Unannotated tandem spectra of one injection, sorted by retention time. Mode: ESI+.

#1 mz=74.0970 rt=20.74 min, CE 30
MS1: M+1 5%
mz,intensity
56.050,3
57.034,2
57.045,2
74.097,100

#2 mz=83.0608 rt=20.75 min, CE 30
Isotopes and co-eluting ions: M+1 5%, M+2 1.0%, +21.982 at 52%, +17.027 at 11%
mz,intensity
55.055,1
56.050,5
83.061,100

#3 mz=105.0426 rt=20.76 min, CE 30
mz,intensity
59.069,58
60.081,58
61.085,78
64.058,35
69.079,41
79.055,100
100.981,41
103.054,57

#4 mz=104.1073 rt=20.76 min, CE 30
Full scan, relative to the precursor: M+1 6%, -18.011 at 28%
mz,intensity
58.066,9
60.081,20
104.107,100

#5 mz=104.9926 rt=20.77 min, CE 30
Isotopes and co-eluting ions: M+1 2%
mz,intensity
55.029,56
60.081,100
61.072,49
61.085,100
79.023,44
90.977,54
102.940,51
103.054,74

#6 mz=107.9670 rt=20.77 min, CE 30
mz,intensity
53.039,21
57.989,21
80.050,100
81.045,46

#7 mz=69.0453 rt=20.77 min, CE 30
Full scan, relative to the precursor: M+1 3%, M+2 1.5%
mz,intensity
69.045,100

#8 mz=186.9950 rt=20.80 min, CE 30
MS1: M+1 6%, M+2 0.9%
mz,intensity
104.993,100

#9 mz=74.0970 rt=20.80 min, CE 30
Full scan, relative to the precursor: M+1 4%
mz,intensity
56.050,4
57.034,2
57.045,2
74.097,100

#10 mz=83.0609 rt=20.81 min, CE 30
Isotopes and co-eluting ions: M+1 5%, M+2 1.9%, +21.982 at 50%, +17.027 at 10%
mz,intensity
55.055,1
56.050,4
83.061,100

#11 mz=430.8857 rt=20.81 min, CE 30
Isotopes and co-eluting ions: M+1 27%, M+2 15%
mz,intensity
56.938,7
70.950,6
412.876,32
430.886,100

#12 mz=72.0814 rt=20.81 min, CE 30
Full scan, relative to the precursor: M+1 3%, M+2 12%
mz,intensity
53.039,1
55.055,21
56.050,1
57.058,6
70.066,2
72.081,100

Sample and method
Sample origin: Mus musculus
Instrument: Thermo Q Exactive HF-X Orbitrap
Treatment: fasting 18 h
Material: Liver
Genotype: hepatic Pptc7 knockout
Extract: acetonitrile/methanol/water 4/4/2
Method: HILIC positive mode
Sample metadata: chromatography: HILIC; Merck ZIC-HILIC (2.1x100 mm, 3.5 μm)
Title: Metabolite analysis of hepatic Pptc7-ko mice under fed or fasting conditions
